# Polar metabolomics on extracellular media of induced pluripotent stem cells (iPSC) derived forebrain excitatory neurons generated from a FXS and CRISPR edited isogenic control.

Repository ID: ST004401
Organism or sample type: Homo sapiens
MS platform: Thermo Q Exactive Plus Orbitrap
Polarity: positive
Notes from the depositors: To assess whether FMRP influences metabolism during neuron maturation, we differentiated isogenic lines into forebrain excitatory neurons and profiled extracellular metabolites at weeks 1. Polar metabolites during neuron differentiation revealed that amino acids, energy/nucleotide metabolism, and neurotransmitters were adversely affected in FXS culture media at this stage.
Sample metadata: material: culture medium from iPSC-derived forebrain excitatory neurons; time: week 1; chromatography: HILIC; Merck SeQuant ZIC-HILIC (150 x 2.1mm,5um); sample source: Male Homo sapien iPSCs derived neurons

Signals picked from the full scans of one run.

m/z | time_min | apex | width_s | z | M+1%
137.107 | 11.82 | 2.2e4 | 22 | - | -
198.007 | 11.82 | 2.2e4 | 12 | - | -
234.149 | 11.82 | 1.7e4 | 9 | - | -
226.904 | 11.82 | 1.5e4 | 13 | - | -
124.041 | 11.85 | 1.4e5 | 35 | - | -
136.950 | 11.85 | 9.4e4 | 79 | - | -
168.946 | 11.85 | 3.3e4 | 71 | - | -
165.070 | 11.85 | 2.1e4 | 26 | - | -
224.114 | 11.85 | 2.0e4 | 10 | - | -
179.118 | 11.85 | 1.8e4 | 12 | - | -
95.061 | 11.87 | 3.9e5 | 10 | - | -
197.008 | 11.87 | 8.3e4 | 80 | - | -
143.048 | 11.87 | 3.9e4 | 138 | - | -
166.975 | 11.87 | 2.3e4 | 38 | - | -
227.102 | 11.87 | 2.1e4 | 44 | - | -
110.097 | 11.87 | 2.0e4 | 15 | - | -
140.997 | 11.87 | 1.9e4 | 16 | - | -
186.944 | 11.90 | 1.3e5 | 76 | - | -
118.075 | 11.90 | 2.7e4 | 16 | - | -
261.088 | 11.90 | 2.6e4 | 44 | - | -
118.092 | 11.92 | 3.6e4 | 13 | - | -
189.135 | 11.92 | 3.4e4 | 17 | - | -
211.952 | 11.92 | 2.9e4 | 73 | - | -
316.188 | 11.92 | 2.7e4 | 51 | - | -
202.108 | 11.92 | 2.5e4 | 58 | - | -
324.217 | 11.92 | 2.0e4 | 23 | - | -
582.273 | 11.92 | 1.8e4 | 10 | - | -
217.950 | 11.94 | 6.8e4 | 77 | - | -
186.912 | 11.94 | 3.9e4 | 70 | - | -
137.082 | 11.94 | 2.3e4 | 12 | - | -
154.053 | 11.94 | 2.2e4 | 15 | - | -
373.322 | 11.97 | 2.1e4 | 41 | - | -
163.033 | 11.97 | 1.9e4 | 16 | - | -
260.880 | 11.99 | 2.8e4 | 19 | - | -
223.954 | 12.02 | 5.3e4 | 73 | - | -
240.171 | 12.02 | 2.1e4 | 10 | - | -
134.060 | 12.02 | 2.0e4 | 10 | - | -
95.061 | 12.04 | 4.3e5 | 12 | - | -
275.091 | 12.04 | 2.9e4 | 76 | - | -
228.123 | 12.04 | 2.3e4 | 10 | - | -
163.098 | 12.04 | 2.2e4 | 9 | - | -
209.165 | 12.04 | 1.9e4 | 31 | - | -
158.137 | 12.04 | 1.8e4 | 19 | - | -
167.093 | 12.04 | 1.6e4 | 9 | - | -
300.645 | 12.07 | 2.8e4 | 36 | - | -
153.066 | 12.07 | 2.6e4 | 29 | - | -
240.108 | 12.07 | 2.5e4 | 22 | - | -
134.081 | 12.07 | 2.5e4 | 60 | - | -
212.105 | 12.09 | 4.1e4 | 45 | - | -
100.025 | 12.09 | 3.0e4 | 80 | - | -
124.112 | 12.09 | 2.9e4 | 114 | - | -
194.940 | 12.09 | 2.7e4 | 49 | - | -
340.267 | 12.09 | 2.6e4 | 15 | - | -
275.175 | 12.09 | 2.4e4 | 13 | - | -
97.085 | 12.09 | 2.3e4 | 10 | - | -
141.051 | 12.11 | 2.2e5 | 267 | - | -
202.922 | 12.11 | 1.5e5 | 74 | - | -
122.006 | 12.11 | 1.2e5 | 77 | - | -
81.070 | 12.11 | 2.6e4 | 51 | - | -
124.004 | 12.11 | 2.2e4 | 25 | - | -
83.050 | 12.11 | 1.8e4 | 10 | - | -
74.099 | 12.14 | 2.0e5 | 7 | 1 | 10
118.089 | 12.14 | 1.9e5 | 6 | - | -
220.925 | 12.14 | 3.8e4 | 81 | - | -
236.897 | 12.14 | 3.7e4 | 74 | - | -
219.989 | 12.14 | 2.5e4 | 35 | - | -
169.072 | 12.14 | 2.2e4 | 7 | - | -
96.958 | 12.16 | 8.6e4 | 80 | - | -
212.087 | 12.16 | 3.0e4 | 36 | - | -
116.127 | 12.16 | 1.9e4 | 17 | - | -
234.918 | 12.19 | 3.7e4 | 76 | - | -
167.107 | 12.19 | 2.9e4 | 17 | - | -
185.128 | 12.19 | 2.5e4 | 106 | - | -
170.129 | 12.19 | 2.5e4 | 17 | - | -
123.092 | 12.19 | 2.3e4 | 41 | - | -
238.144 | 12.19 | 2.2e4 | 9 | - | -
290.269 | 12.19 | 2.0e4 | 17 | - | -
137.107 | 12.19 | 2.0e4 | 10 | - | -
195.113 | 12.19 | 1.8e4 | 16 | - | -
260.912 | 12.21 | 4.7e4 | 51 | - | -
238.898 | 12.21 | 3.3e4 | 65 | - | -
429.278 | 12.21 | 2.4e4 | 23 | - | -
74.117 | 12.21 | 1.8e4 | 16 | - | -
195.138 | 12.21 | 1.5e4 | 15 | - | -
120.972 | 12.24 | 8.1e4 | 80 | - | -
238.180 | 12.24 | 3.0e4 | 86 | - | -
274.057 | 12.24 | 3.0e4 | 54 | - | -
140.071 | 12.24 | 2.9e4 | 58 | - | -
291.068 | 12.24 | 2.6e4 | 65 | - | -
194.137 | 12.24 | 2.6e4 | 99 | - | -
242.914 | 12.24 | 2.5e4 | 33 | - | -
212.986 | 12.24 | 2.5e4 | 46 | - | -
120.092 | 12.24 | 2.3e4 | 15 | - | -
140.997 | 12.24 | 2.0e4 | 19 | - | -
84.056 | 12.24 | 1.9e4 | 13 | - | -
398.264 | 12.24 | 1.8e4 | 12 | - | -
291.640 | 12.26 | 2.8e4 | 41 | - | -
182.085 | 12.28 | 9.2e4 | 15 | - | -
140.068 | 12.28 | 9.2e4 | 73 | - | -
118.082 | 12.28 | 8.4e4 | 32 | - | -
74.095 | 12.28 | 8.2e4 | 16 | - | -
216.066 | 12.28 | 4.1e4 | 81 | - | -
206.025 | 12.28 | 3.3e4 | 70 | - | -
116.062 | 12.28 | 3.2e4 | 109 | - | -
88.073 | 12.28 | 2.6e4 | 9 | - | -
118.069 | 12.28 | 2.5e4 | 12 | - | -
105.074 | 12.28 | 2.5e4 | 12 | - | -
274.910 | 12.28 | 2.0e4 | 20 | - | -
358.233 | 12.28 | 1.9e4 | 29 | - | -
131.086 | 12.31 | 4.0e5 | 328 | - | -
162.929 | 12.31 | 8.9e4 | 76 | - | -
155.982 | 12.31 | 6.2e4 | 74 | - | -
171.959 | 12.31 | 5.0e4 | 77 | - | -
104.037 | 12.31 | 1.9e4 | 23 | - | -
164.107 | 12.33 | 2.7e4 | 32 | - | -
154.948 | 12.33 | 2.5e4 | 35 | - | -
147.065 | 12.33 | 2.0e4 | 22 | - | -
124.041 | 12.36 | 1.5e5 | 22 | - | -
242.175 | 12.38 | 2.2e4 | 20 | - | -
167.082 | 12.38 | 1.6e4 | 7 | - | -
201.973 | 12.40 | 5.8e4 | 76 | - | -
220.040 | 12.40 | 3.9e4 | 125 | - | -
173.165 | 12.40 | 3.2e4 | 108 | - | -
154.053 | 12.43 | 2.1e4 | 10 | - | -
150.128 | 12.43 | 1.8e4 | 13 | - | -
232.169 | 12.45 | 2.6e4 | 42 | - | -
286.237 | 12.45 | 2.1e4 | 33 | - | -
165.071 | 12.45 | 1.6e4 | 12 | - | -
121.076 | 12.48 | 2.9e4 | 28 | - | -
149.071 | 12.48 | 2.2e4 | 17 | - | -
212.164 | 12.48 | 2.1e4 | 12 | - | -
154.098 | 12.48 | 2.0e4 | 9 | - | -
171.138 | 12.50 | 3.3e4 | 81 | - | -
429.279 | 12.50 | 2.6e4 | 14 | - | -
186.149 | 12.50 | 2.5e4 | 12 | - | -
169.072 | 12.50 | 2.0e4 | 16 | - | -
187.108 | 12.53 | 2.3e4 | 9 | - | -
215.139 | 12.55 | 1.7e5 | 23 | - | -
331.016 | 12.55 | 3.4e4 | 13 | - | -
152.107 | 12.55 | 3.3e4 | 71 | - | -
160.116 | 12.55 | 2.5e4 | 12 | - | -
182.093 | 12.55 | 1.9e4 | 20 | - | -
234.133 | 12.57 | 2.4e5 | 20 | - | -
273.142 | 12.57 | 1.1e5 | 19 | - | -
249.067 | 12.57 | 9.8e4 | 36 | - | -
252.157 | 12.57 | 6.8e4 | 20 | - | -
216.123 | 12.57 | 5.3e4 | 28 | - | -
118.092 | 12.57 | 3.6e4 | 25 | - | -
162.097 | 12.57 | 3.2e4 | 36 | - | -
138.103 | 12.57 | 3.1e4 | 38 | - | -
297.041 | 12.57 | 2.2e4 | 10 | - | -
198.112 | 12.60 | 1.7e5 | 30 | 1 | 13
279.093 | 12.60 | 3.7e4 | 185 | - | -
399.156 | 12.60 | 3.5e4 | 19 | - | -
71.069 | 12.60 | 3.4e4 | 108 | - | -
210.076 | 12.60 | 3.2e4 | 9 | - | -
174.113 | 12.60 | 2.9e4 | 14 | - | -
116.127 | 12.60 | 2.5e4 | 10 | - | -
74.077 | 12.60 | 2.3e4 | 13 | - | -
182.081 | 12.60 | 1.9e4 | 26 | - | -
402.164 | 12.62 | 4.1e4 | 22 | - | -
205.086 | 12.62 | 3.4e4 | 75 | - | -
261.088 | 12.62 | 3.2e4 | 38 | - | -
124.112 | 12.62 | 2.9e4 | 17 | - | -
118.074 | 12.62 | 2.7e4 | 27 | - | -
147.106 | 12.65 | 9.3e4 | 13 | - | -
253.164 | 12.65 | 8.6e4 | 19 | - | -
251.135 | 12.65 | 7.4e4 | 29 | - | -
266.079 | 12.65 | 6.5e4 | 33 | - | -
582.273 | 12.65 | 4.8e4 | 32 | - | -
244.097 | 12.65 | 4.7e4 | 29 | - | -
147.104 | 12.65 | 3.7e4 | 12 | - | -
267.059 | 12.65 | 3.5e4 | 35 | - | -
364.220 | 12.65 | 3.4e4 | 10 | - | -
291.024 | 12.65 | 3.4e4 | 16 | - | -
235.137 | 12.65 | 3.3e4 | 13 | - | -
105.070 | 12.65 | 3.3e4 | 96 | - | -
131.092 | 12.65 | 2.7e4 | 20 | - | -
119.093 | 12.65 | 2.0e4 | 25 | - | -
100.112 | 12.67 | 3.5e5 | 134 | - | -
111.056 | 12.67 | 2.4e5 | 9 | - | -
359.204 | 12.67 | 1.6e5 | 20 | - | -
112.076 | 12.67 | 1.1e5 | 29 | - | -
353.147 | 12.67 | 1.0e5 | 22 | - | -
130.091 | 12.67 | 6.7e4 | 14 | - | -
477.271 | 12.67 | 5.8e4 | 13 | - | -
499.253 | 12.67 | 5.1e4 | 16 | - | -
236.073 | 12.67 | 4.8e4 | 32 | - | -
413.164 | 12.67 | 4.4e4 | 20 | - | -
211.072 | 12.67 | 3.7e4 | 29 | - | -
170.118 | 12.67 | 3.4e4 | 147 | - | -
156.150 | 12.67 | 2.8e4 | 100 | - | -
153.133 | 12.69 | 2.9e5 | 17 | - | -
101.108 | 12.69 | 1.0e5 | 22 | - | -
600.283 | 12.69 | 4.7e4 | 26 | - | -
435.146 | 12.69 | 4.6e4 | 20 | - | -
197.129 | 12.69 | 3.8e4 | 91 | - | -
160.097 | 12.69 | 3.0e4 | 23 | - | -
169.095 | 12.72 | 3.5e5 | 17 | - | -
315.188 | 12.72 | 2.1e5 | 17 | 1 | 22
